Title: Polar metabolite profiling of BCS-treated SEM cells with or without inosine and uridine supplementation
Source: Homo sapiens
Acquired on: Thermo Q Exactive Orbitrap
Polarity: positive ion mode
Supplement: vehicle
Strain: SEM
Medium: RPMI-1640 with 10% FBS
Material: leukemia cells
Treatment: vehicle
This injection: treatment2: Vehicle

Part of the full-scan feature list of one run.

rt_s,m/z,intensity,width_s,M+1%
695,384.295,6.4e4,85,-
695,417.969,6.3e4,14,-
696,606.084,1.6e5,13,-
696,528.941,1.2e5,25,-
696,363.067,9.2e4,12,-
696,401.071,5.7e4,24,-
697,621.440,5.9e4,25,-
697,81.045,5.9e4,151,-
698,322.992,1.2e5,33,-
698,164.921,5.4e4,11,-
699,362.985,6.9e4,19,-
699,618.448,5.5e4,13,-
699,665.464,5.3e4,8,-
699,256.227,5.2e4,25,-
700,341.003,1.0e5,44,-
702,398.995,1.4e5,22,-
702,442.037,5.3e4,8,-
703,106.050,5.5e4,68,-
704,166.071,8.0e5,9,-
704,278.087,4.8e5,8,-
704,319.077,3.5e5,8,-
704,231.097,3.5e5,8,-
704,249.108,2.7e5,8,-
704,320.061,2.6e5,15,-
704,247.093,2.6e5,7,-
704,239.066,2.5e5,9,-
704,232.081,2.3e5,11,-
704,277.103,2.2e5,6,-
704,257.076,2.2e5,8,-
704,321.092,2.0e5,8,-
704,275.087,1.7e5,8,-
704,296.097,1.6e5,8,-
704,293.097,1.5e5,11,-
704,250.092,1.4e5,9,-
704,415.098,1.4e5,7,-
704,303.082,1.1e5,11,-
704,213.088,1.0e5,6,-
704,260.076,9.3e4,15,-
704,229.082,9.3e4,7,-
704,247.045,8.0e4,19,-
704,195.076,6.4e4,7,-
704,242.066,6.3e4,13,-
704,423.076,6.0e4,24,-
704,214.071,5.9e4,20,-
704,452.103,5.3e4,5,-
705,271.006,3.4e5,16,-
705,618.198,1.8e5,26,-
705,488.124,8.3e4,22,-
705,440.103,8.0e4,28,-
705,578.136,6.2e4,19,-
705,292.988,6.0e4,12,-
705,315.033,5.1e4,33,-
706,378.066,8.4e5,19,15
706,249.024,8.3e5,14,9
706,383.021,6.5e5,25,15
706,617.947,2.8e5,19,-
706,286.980,1.5e5,19,-
706,368.082,1.0e5,34,-
706,570.457,5.6e4,115,-
706,241.154,5.5e4,63,-
708,369.249,1.6e5,37,-
708,617.697,1.4e5,28,-
708,404.048,1.2e5,15,-
708,546.988,1.2e5,21,-
708,347.040,7.0e4,12,-
708,254.084,6.3e4,44,-
708,245.077,5.9e4,14,-
709,382.078,6.3e5,15,12
709,399.092,5.7e5,15,-
709,405.044,4.6e5,15,12
709,560.126,1.1e5,15,-
709,507.962,9.4e4,25,-
709,112.051,6.4e4,40,-
709,147.080,5.4e4,136,-
709,421.018,5.2e4,11,-
709,485.996,5.1e4,24,-
710,263.087,6.2e5,12,10
710,505.959,5.6e5,24,-
710,706.368,1.6e5,38,-
710,427.026,1.1e5,19,-
710,706.511,9.7e4,50,-
710,365.051,8.3e4,13,-
710,185.128,8.0e4,43,-
710,383.062,7.8e4,12,-
710,95.013,6.2e4,9,-
710,351.055,6.1e4,15,-
710,432.042,5.4e4,25,-
710,404.103,5.1e4,11,-
711,328.075,3.6e5,13,11
711,381.082,1.6e5,15,-
711,233.027,8.6e4,51,-
711,344.049,8.0e4,11,-
711,387.033,7.4e4,21,-
711,159.040,6.6e4,9,-
711,289.066,6.4e4,5,-
711,288.082,5.7e4,8,-
712,484.994,1.8e5,20,-
712,442.037,7.8e4,50,-
712,502.243,5.5e4,52,-
712,432.280,5.1e4,51,-
713,345.051,8.4e4,15,-
715,706.225,2.4e5,33,-
715,705.938,1.8e5,26,-
715,396.394,1.1e5,136,-
715,438.220,6.7e4,104,-
715,417.065,6.3e4,46,-
715,455.021,5.6e4,25,-
715,448.232,5.1e4,21,-
716,206.055,2.2e5,26,-
716,823.428,9.4e4,24,-
716,705.795,9.1e4,18,-
716,527.941,6.9e4,30,-
716,218.987,5.4e4,12,-
717,823.595,1.2e5,19,-
717,304.023,1.2e5,21,-
717,284.991,7.8e4,20,-
718,407.043,9.6e5,15,13
718,424.101,5.3e5,13,17
718,480.098,2.7e5,20,-
718,286.248,9.4e4,103,-
719,189.160,6.1e5,27,-
719,243.965,3.1e5,20,-
719,617.822,2.5e5,30,-
719,423.017,1.2e5,15,-
719,823.762,1.1e5,24,-
719,181.991,5.5e4,26,-
719,828.422,5.3e4,9,-
719,429.025,5.2e4,14,-
720,321.045,3.2e5,25,15
720,176.139,2.7e5,26,-
720,485.053,1.3e5,15,-
720,367.050,1.3e5,25,-
720,302.243,1.3e5,215,-
720,463.071,1.1e5,28,-
722,435.076,1.1e5,27,-
722,481.101,7.5e4,14,-
722,327.032,6.8e4,21,-
723,343.027,1.3e5,22,-
723,706.654,9.4e4,27,-
723,190.163,6.1e4,25,-
724,214.032,8.1e4,53,-
725,334.076,1.5e5,15,-
725,365.082,5.1e4,17,-
726,706.082,2.4e5,37,-
726,475.069,1.2e5,28,-
726,385.061,7.3e4,19,-
726,230.027,6.8e4,95,-
726,429.289,5.2e4,21,-
728,286.055,8.5e4,17,-
728,250.051,5.6e4,17,-
729,503.064,1.3e5,26,-
729,823.929,9.5e4,21,-
730,618.072,2.1e5,76,-
730,453.087,1.1e5,22,-
730,618.448,7.8e4,55,-
730,348.070,5.7e4,30,-
731,340.027,2.2e5,119,-
731,463.121,1.3e5,15,-
731,409.059,1.1e5,15,-
731,498.109,9.9e4,30,-
731,468.077,5.5e4,19,-
732,446.094,9.4e5,19,14
732,445.098,2.6e5,18,-
732,410.060,7.2e4,13,-
732,393.046,6.3e4,17,-
732,432.043,5.8e4,37,-
733,411.057,1.4e5,14,-
733,561.157,7.1e4,13,-
733,387.076,6.6e4,14,-
733,450.053,6.3e4,29,-
733,258.110,5.5e4,51,-
733,828.089,5.3e4,8,-
736,451.050,2.1e5,25,-
736,473.032,1.5e5,25,-
736,377.011,8.6e4,17,-
736,486.090,5.1e4,20,-
737,339.055,3.7e5,15,17
737,386.092,9.0e4,17,-
737,988.470,8.4e4,20,-
738,243.158,8.2e4,19,-
738,534.130,5.3e4,44,-
739,988.587,1.1e5,6,-
741,988.763,1.1e5,30,-
741,70.065,9.1e4,24,-
742,115.087,3.9e5,23,-
742,988.646,1.6e5,11,-
742,405.009,1.1e5,16,-
742,621.693,7.1e4,17,-
743,385.037,1.0e5,20,-
743,988.412,8.4e4,17,-
743,406.097,6.3e4,19,-
743,345.044,5.3e4,16,-
744,598.068,8.6e4,16,-
744,380.082,8.1e4,21,-
747,363.055,1.7e5,19,-
747,618.323,1.5e5,58,-
747,933.779,1.3e5,7,-
747,351.055,1.2e5,25,-
747,989.059,6.1e4,10,-
748,322.295,5.2e4,116,-
749,368.082,1.9e5,21,18
749,988.882,1.3e5,19,-
749,377.118,6.2e4,12,-
750,933.667,8.0e4,16,-
750,562.993,6.7e4,25,-
750,369.053,5.7e4,13,-
751,347.071,3.7e5,14,9
751,586.994,1.9e5,30,-
751,525.002,1.4e5,31,-
751,933.890,1.3e5,7,-
751,373.037,1.1e5,23,-
753,189.135,6.8e4,27,-
754,545.965,2.9e5,27,28
754,563.977,9.4e4,30,-
754,152.057,9.1e4,43,-
754,367.093,6.0e4,142,-
755,587.996,5.1e4,35,51
756,988.526,1.7e5,19,-
756,933.610,8.1e4,11,-
756,621.066,6.0e4,14,-
759,988.823,1.0e5,12,-
759,520.105,7.3e4,25,-
760,161.128,7.1e5,26,8
761,144.102,2.5e5,26,-
761,586.105,5.8e4,41,-
762,988.705,1.8e5,8,-
762,386.995,1.8e5,17,-
763,331.029,3.4e5,18,13
763,393.003,1.2e5,18,-
763,348.056,7.6e4,22,-
763,490.971,6.4e4,19,-
764,371.021,9.0e5,17,14
766,988.413,6.4e4,12,-
768,172.982,6.5e4,23,-
772,216.632,6.8e4,25,-
774,993.505,6.8e4,16,-
775,234.982,9.8e4,17,-
775,988.709,5.6e4,10,-
776,338.071,8.5e4,19,-
776,343.027,7.7e4,16,-
780,617.696,8.5e4,29,-
780,621.067,6.1e4,7,-
781,377.011,8.6e4,17,-
782,339.055,3.2e5,14,17
784,361.037,6.7e5,15,11
784,369.053,8.0e4,15,-
784,216.196,5.1e4,133,-
785,188.176,7.7e5,143,-
785,246.181,6.3e5,21,13
785,160.076,1.1e5,113,-
785,469.129,7.2e4,12,-
785,383.129,6.0e4,13,-
786,347.072,6.5e5,14,16
786,276.071,5.5e5,13,11
786,687.109,1.2e5,10,-
786,492.182,1.1e5,11,-
786,353.118,1.0e5,12,-
786,682.105,7.6e4,10,-
786,176.034,6.9e4,11,-
786,422.036,6.0e4,10,-
786,385.072,5.5e4,13,-
786,222.039,5.4e4,12,-
787,286.055,5.3e5,12,14
787,194.045,3.9e5,12,-
787,366.040,3.4e5,14,15
787,212.055,2.8e5,13,-
787,425.140,2.0e5,14,19
787,73.902,1.7e5,8,-
787,441.135,1.1e5,14,-
787,240.050,1.1e5,12,-
787,785.076,6.8e4,10,-
787,73.901,6.4e4,11,-
787,660.172,6.2e4,7,-
788,380.129,5.9e5,13,17
788,555.146,3.5e5,14,21
788,367.134,3.1e5,15,15
788,258.060,2.8e5,12,-
788,362.029,1.3e5,13,-
788,681.100,9.5e4,10,-
788,339.103,5.1e4,7,-
790,322.061,1.0e5,13,-
790,120.102,6.0e4,169,-
790,166.050,5.6e4,24,-
791,464.007,1.6e5,17,-
791,388.022,9.3e4,15,-
793,714.726,1.8e5,6,-
793,250.051,5.9e4,43,-
794,476.196,7.7e4,11,-
796,468.182,6.9e4,13,-
797,714.976,9.9e4,6,-
797,157.074,6.2e4,113,-
797,158.081,5.9e4,158,-
798,348.056,5.3e4,17,-
799,714.809,1.1e5,18,-
799,706.511,5.5e4,25,-
802,779.608,7.3e4,22,-
803,90.095,1.6e5,22,-
803,714.558,1.1e5,16,-
803,710.506,1.0e5,40,-
804,118.079,6.6e5,113,-
804,110.071,3.0e5,113,-
804,154.124,2.8e5,20,-
804,84.081,1.7e5,22,-
804,129.102,1.7e5,24,-
804,177.109,1.4e5,20,-
804,136.100,1.4e5,22,-
804,191.077,8.0e4,22,-
804,199.091,7.8e4,25,-
804,459.074,6.3e4,40,-
805,164.085,2.5e5,109,-
805,419.081,1.3e5,78,-
806,119.085,2.0e5,42,-
806,714.642,1.2e5,8,-
808,169.095,1.1e5,24,-
808,154.130,8.4e4,23,-
809,714.893,9.3e4,20,-
809,714.475,7.5e4,23,-
810,175.119,9.8e5,5,-
810,164.091,9.5e4,108,-
810,266.172,5.2e4,41,-
816,714.891,6.0e4,16,-
822,70.065,1.5e5,6,-
824,393.003,9.4e4,17,-
824,386.995,5.4e4,19,-
826,366.066,7.0e5,20,15
826,349.040,2.2e5,19,-
826,714.558,9.1e4,8,-
826,401.032,6.3e4,21,-
827,371.021,3.0e5,20,20
827,993.906,7.4e4,7,-
827,993.103,5.4e4,12,-
829,432.280,6.0e4,57,-
830,130.097,7.3e5,8,-
830,119.085,2.5e5,14,-
830,270.148,2.0e5,72,-
830,827.754,7.6e4,17,-
832,175.110,7.1e5,11,-
832,621.317,3.1e5,14,-
832,175.107,2.7e5,17,-
832,621.568,2.5e5,9,-
832,281.029,9.3e4,23,-
832,428.036,9.0e4,15,-
832,74.023,8.4e4,11,-
832,779.698,5.9e4,15,-
832,219.174,5.8e4,65,-
832,165.051,5.4e4,30,-
833,180.102,5.7e4,24,-
833,144.138,5.7e4,32,-
834,185.118,1.4e5,9,-
834,75.075,1.1e5,8,-
834,367.005,5.3e4,54,-
835,993.705,1.3e5,26,-
835,710.650,1.1e5,18,-
835,993.505,1.0e5,29,-
835,560.109,8.2e4,21,-
836,175.111,8.4e5,30,-
836,175.112,7.6e5,32,-
836,219.109,1.4e5,24,-
837,116.071,4.4e5,23,-
837,175.059,3.9e5,9,-
837,185.119,1.9e5,31,-
837,253.096,1.6e5,30,-
837,179.090,1.3e5,21,-
837,705.937,1.0e5,13,-
837,174.112,7.2e4,9,-
839,197.101,9.5e5,25,8
839,146.165,5.3e5,12,-
839,184.130,4.1e5,29,-
839,157.108,2.1e5,18,-
839,828.589,1.6e5,19,-
839,185.060,9.9e4,25,-
839,317.050,9.8e4,26,-
839,993.304,9.5e4,33,-
839,213.075,8.2e4,23,-
839,393.194,6.0e4,15,-
839,322.295,5.7e4,60,-
840,70.065,7.5e5,31,-
840,386.206,2.3e5,24,-
840,618.198,1.4e5,21,-
840,74.023,1.3e5,13,-
840,295.068,1.2e5,23,-
840,73.063,1.2e5,23,-
840,87.079,9.2e4,31,-
840,118.089,8.8e4,12,-
840,144.102,5.2e4,15,-
841,130.159,8.6e5,5,-
841,621.192,2.7e5,20,55
841,167.104,2.0e5,30,-
841,371.212,1.2e5,12,-
841,118.088,9.7e4,6,-
841,189.179,8.9e4,121,-
841,349.230,7.6e4,15,-
841,186.134,6.3e4,20,-
842,130.097,8.9e5,26,7
842,710.077,4.9e5,89,-
842,710.363,3.5e5,18,-
842,219.083,3.3e5,26,-
842,828.088,2.9e5,23,-
842,238.115,8.6e4,25,-
842,235.056,7.0e4,25,-
